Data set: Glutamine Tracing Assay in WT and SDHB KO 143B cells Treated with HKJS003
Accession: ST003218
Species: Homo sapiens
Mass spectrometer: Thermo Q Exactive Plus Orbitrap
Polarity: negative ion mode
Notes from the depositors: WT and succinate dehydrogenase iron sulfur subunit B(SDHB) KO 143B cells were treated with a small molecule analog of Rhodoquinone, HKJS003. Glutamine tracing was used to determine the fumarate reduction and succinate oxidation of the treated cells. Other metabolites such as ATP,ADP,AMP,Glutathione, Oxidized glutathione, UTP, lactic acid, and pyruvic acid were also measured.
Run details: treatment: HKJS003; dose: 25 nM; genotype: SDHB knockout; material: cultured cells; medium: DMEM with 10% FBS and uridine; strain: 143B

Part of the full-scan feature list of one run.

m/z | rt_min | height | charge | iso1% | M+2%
153.091 | 6.70 | 5.3e4 | - | - | -
187.081 | 6.70 | 4.7e4 | - | - | -
118.004 | 6.72 | 7.7e4 | - | - | -
258.015 | 6.72 | 6.7e4 | - | - | -
147.055 | 6.72 | 6.4e4 | - | - | -
217.073 | 6.72 | 5.6e4 | - | - | -
88.003 | 6.72 | 5.0e4 | - | - | -
257.116 | 6.75 | 7.9e4 | - | - | -
180.056 | 6.77 | 1.2e5 | - | - | -
140.071 | 6.77 | 9.7e4 | - | - | -
115.052 | 6.80 | 3.2e5 | - | - | -
118.062 | 6.80 | 2.2e5 | - | - | -
218.022 | 6.80 | 1.4e5 | - | - | -
406.903 | 6.80 | 9.4e4 | - | - | -
118.068 | 6.80 | 8.7e4 | - | - | -
107.049 | 6.80 | 7.5e4 | - | - | -
105.018 | 6.80 | 6.6e4 | - | - | -
300.040 | 6.80 | 5.8e4 | - | - | -
117.059 | 6.80 | 5.3e4 | - | - | -
336.899 | 6.80 | 9.0e4 | - | - | -
391.155 | 6.82 | 3.4e5 | - | - | -
117.065 | 6.82 | 2.5e5 | - | - | -
163.039 | 6.82 | 2.5e5 | - | - | -
168.077 | 6.82 | 2.3e5 | - | - | -
119.049 | 6.82 | 1.8e5 | - | - | -
421.079 | 6.82 | 1.6e5 | 1 | 18 | -
137.986 | 6.82 | 1.2e5 | - | - | -
238.025 | 6.82 | 1.1e5 | - | - | -
432.010 | 6.82 | 7.7e4 | - | - | -
258.921 | 6.82 | 6.9e4 | - | - | -
152.001 | 6.82 | 6.1e4 | - | - | -
528.241 | 6.82 | 5.9e4 | - | - | -
198.954 | 6.82 | 5.4e4 | - | - | -
142.050 | 6.82 | 5.3e4 | - | - | -
602.153 | 6.82 | 8.8e4 | - | - | -
170.996 | 6.84 | 2.4e5 | - | - | -
187.108 | 6.84 | 1.9e5 | - | - | -
232.925 | 6.84 | 1.6e5 | - | - | -
150.055 | 6.84 | 1.5e5 | - | - | -
203.051 | 6.84 | 1.4e5 | - | - | -
361.141 | 6.84 | 1.1e5 | - | - | -
594.211 | 6.84 | 1.0e5 | 1 | 24 | -
300.026 | 6.84 | 1.0e5 | - | - | -
248.054 | 6.84 | 8.8e4 | - | - | -
155.045 | 6.84 | 7.3e4 | - | - | -
222.044 | 6.84 | 7.2e4 | - | - | -
396.146 | 6.84 | 6.2e4 | - | - | -
124.039 | 6.84 | 6.2e4 | - | - | -
199.098 | 6.84 | 5.6e4 | - | - | -
116.055 | 6.84 | 5.1e4 | - | - | -
608.162 | 6.85 | 1.1e5 | - | - | -
259.130 | 6.85 | 8.6e4 | - | - | -
564.184 | 6.85 | 5.5e4 | 1 | 39 | -
133.040 | 6.87 | 3.2e5 | - | - | -
117.020 | 6.87 | 2.8e5 | - | - | -
196.062 | 6.87 | 2.8e5 | - | - | -
225.089 | 6.87 | 2.7e5 | - | - | -
201.078 | 6.87 | 2.7e5 | - | - | -
214.073 | 6.87 | 2.7e5 | - | - | -
134.071 | 6.87 | 2.5e5 | - | - | -
119.060 | 6.87 | 2.5e5 | - | - | -
166.061 | 6.87 | 2.4e5 | - | - | -
152.046 | 6.87 | 2.3e5 | - | - | -
135.055 | 6.87 | 2.2e5 | - | - | -
188.057 | 6.87 | 2.0e5 | - | - | -
174.067 | 6.87 | 2.0e5 | - | - | -
147.030 | 6.87 | 2.0e5 | - | - | -
237.089 | 6.87 | 1.9e5 | - | - | -
155.035 | 6.87 | 1.9e5 | - | - | -
89.013 | 6.87 | 1.9e5 | - | - | -
228.089 | 6.87 | 1.9e5 | - | - | -
94.029 | 6.87 | 1.9e5 | - | - | -
211.073 | 6.87 | 1.9e5 | - | - | -
162.078 | 6.87 | 1.8e5 | - | - | -
178.061 | 6.87 | 1.7e5 | - | - | -
205.073 | 6.87 | 1.7e5 | - | - | -
159.030 | 6.87 | 1.6e5 | - | - | -
230.105 | 6.87 | 1.6e5 | - | - | -
158.035 | 6.87 | 1.6e5 | - | - | -
241.084 | 6.87 | 1.5e5 | - | - | -
229.084 | 6.87 | 1.5e5 | - | - | -
200.057 | 6.87 | 1.5e5 | - | - | -
142.040 | 6.87 | 1.5e5 | - | - | -
199.062 | 6.87 | 1.5e5 | - | - | -
204.089 | 6.87 | 1.5e5 | - | - | -
212.057 | 6.87 | 1.4e5 | - | - | -
243.100 | 6.87 | 1.4e5 | - | - | -
176.046 | 6.87 | 1.4e5 | - | - | -
199.073 | 6.87 | 1.3e5 | - | - | -
239.105 | 6.87 | 1.3e5 | 1 | 6 | -
182.046 | 6.87 | 1.3e5 | - | - | -
255.100 | 6.87 | 1.3e5 | - | - | -
181.063 | 6.87 | 1.2e5 | - | - | -
218.104 | 6.87 | 1.2e5 | - | - | -
135.019 | 6.87 | 1.2e5 | - | - | -
185.046 | 6.87 | 1.2e5 | - | - | -
137.046 | 6.87 | 1.2e5 | - | - | -
218.068 | 6.87 | 1.2e5 | - | - | -
115.029 | 6.87 | 1.1e5 | - | - | -
223.074 | 6.87 | 1.1e5 | - | - | -
172.051 | 6.87 | 1.1e5 | - | - | -
176.082 | 6.87 | 1.1e5 | - | - | -
148.062 | 6.87 | 1.1e5 | - | - | -
162.030 | 6.87 | 1.1e5 | - | - | -
217.073 | 6.87 | 1.1e5 | - | - | -
177.041 | 6.87 | 1.1e5 | - | - | -
227.104 | 6.87 | 1.1e5 | - | - | -
213.078 | 6.87 | 1.0e5 | - | - | -
242.105 | 6.87 | 1.0e5 | - | - | -
117.045 | 6.87 | 1.0e5 | - | - | -
190.062 | 6.87 | 9.8e4 | - | - | -
172.070 | 6.87 | 9.7e4 | - | - | -
144.019 | 6.87 | 9.4e4 | - | - | -
176.057 | 6.87 | 9.3e4 | - | - | -
269.116 | 6.87 | 9.1e4 | - | - | -
158.054 | 6.87 | 9.0e4 | - | - | -
92.032 | 6.87 | 8.7e4 | - | - | -
230.068 | 6.87 | 8.5e4 | - | - | -
197.083 | 6.87 | 8.5e4 | - | - | -
266.116 | 6.87 | 8.2e4 | - | - | -
232.084 | 6.87 | 8.1e4 | - | - | -
160.070 | 6.87 | 8.0e4 | - | - | -
219.088 | 6.87 | 7.6e4 | - | - | -
187.073 | 6.87 | 7.5e4 | - | - | -
227.068 | 6.87 | 7.5e4 | - | - | -
201.089 | 6.87 | 7.3e4 | - | - | -
253.084 | 6.87 | 7.3e4 | - | - | -
79.029 | 6.87 | 6.8e4 | - | - | -
231.100 | 6.87 | 6.6e4 | - | - | -
76.987 | 6.87 | 6.6e4 | - | - | -
392.158 | 6.87 | 6.6e4 | - | - | -
147.055 | 6.87 | 6.5e4 | - | - | -
271.095 | 6.87 | 6.5e4 | - | - | -
259.095 | 6.87 | 6.3e4 | - | - | -
226.084 | 6.87 | 6.2e4 | - | - | -
137.071 | 6.87 | 6.2e4 | - | - | -
168.041 | 6.87 | 6.1e4 | - | - | -
294.111 | 6.87 | 6.1e4 | - | - | -
246.100 | 6.87 | 5.9e4 | - | - | -
270.111 | 6.87 | 5.8e4 | - | - | -
296.127 | 6.87 | 5.7e4 | - | - | -
231.088 | 6.87 | 5.5e4 | - | - | -
125.071 | 6.87 | 5.3e4 | - | - | -
153.091 | 6.87 | 5.3e4 | - | - | -
278.116 | 6.87 | 5.3e4 | - | - | -
499.150 | 6.87 | 5.0e4 | - | - | -
239.068 | 6.87 | 5.0e4 | - | - | -
249.090 | 6.87 | 5.0e4 | - | - | -
200.173 | 6.87 | 5.0e4 | - | - | -
263.105 | 6.87 | 4.8e4 | - | - | -
183.138 | 6.87 | 4.7e4 | - | - | -
332.136 | 6.87 | 4.7e4 | - | - | -
256.085 | 6.87 | 4.7e4 | - | - | -
514.225 | 6.87 | 7.6e4 | - | - | -
410.162 | 6.87 | 5.0e4 | - | - | -
151.060 | 6.89 | 3.5e5 | - | - | -
406.108 | 6.89 | 9.6e4 | - | - | -
206.163 | 6.89 | 6.3e4 | - | - | -
223.109 | 6.89 | 6.3e4 | - | - | -
333.013 | 6.89 | 5.4e4 | - | - | -
103.998 | 6.91 | 8.5e4 | - | - | -
107.049 | 6.91 | 6.6e4 | - | - | -
135.011 | 6.91 | 6.1e4 | - | - | -
427.087 | 6.94 | 1.1e5 | 1 | 20 | -
283.069 | 6.94 | 9.6e4 | - | - | -
242.041 | 6.96 | 3.4e5 | 1 | 11 | -
151.039 | 6.96 | 6.7e4 | - | - | -
145.086 | 6.96 | 5.1e4 | - | - | -
180.989 | 6.96 | 4.7e4 | - | - | -
308.013 | 6.99 | 1.4e5 | 1 | 9 | -
141.091 | 6.99 | 7.5e4 | - | - | -
215.093 | 6.99 | 6.4e4 | - | - | -
260.039 | 6.99 | 5.1e4 | - | - | -
74.992 | 7.01 | 6.3e4 | - | - | -
126.019 | 7.01 | 5.7e4 | - | - | -
232.065 | 7.01 | 5.0e4 | - | - | -
135.038 | 7.01 | 4.9e4 | - | - | -
360.131 | 7.02 | 5.7e4 | - | - | -
149.035 | 7.04 | 8.8e4 | - | - | -
203.057 | 7.04 | 8.6e4 | - | - | -
118.004 | 7.04 | 7.5e4 | - | - | -
131.043 | 7.04 | 6.8e4 | - | - | -
220.083 | 7.04 | 6.3e4 | - | - | -
189.041 | 7.04 | 6.0e4 | - | - | -
264.101 | 7.04 | 5.7e4 | - | - | -
348.006 | 7.04 | 5.3e4 | - | - | -
96.044 | 7.04 | 5.2e4 | - | - | -
149.082 | 7.04 | 5.0e4 | - | - | -
198.954 | 7.04 | 4.8e4 | - | - | -
215.057 | 7.04 | 4.8e4 | - | - | -
249.090 | 7.04 | 4.7e4 | 1 | 22 | -
162.959 | 7.06 | 2.3e5 | - | - | -
174.954 | 7.06 | 9.0e4 | - | - | -
90.932 | 7.06 | 6.9e4 | - | - | -
172.142 | 7.06 | 6.6e4 | - | - | -
180.957 | 7.06 | 6.2e4 | - | - | -
165.019 | 7.06 | 6.2e4 | - | - | -
188.939 | 7.06 | 5.9e4 | - | - | -
94.992 | 7.06 | 5.9e4 | - | - | -
139.975 | 7.06 | 5.6e4 | - | - | -
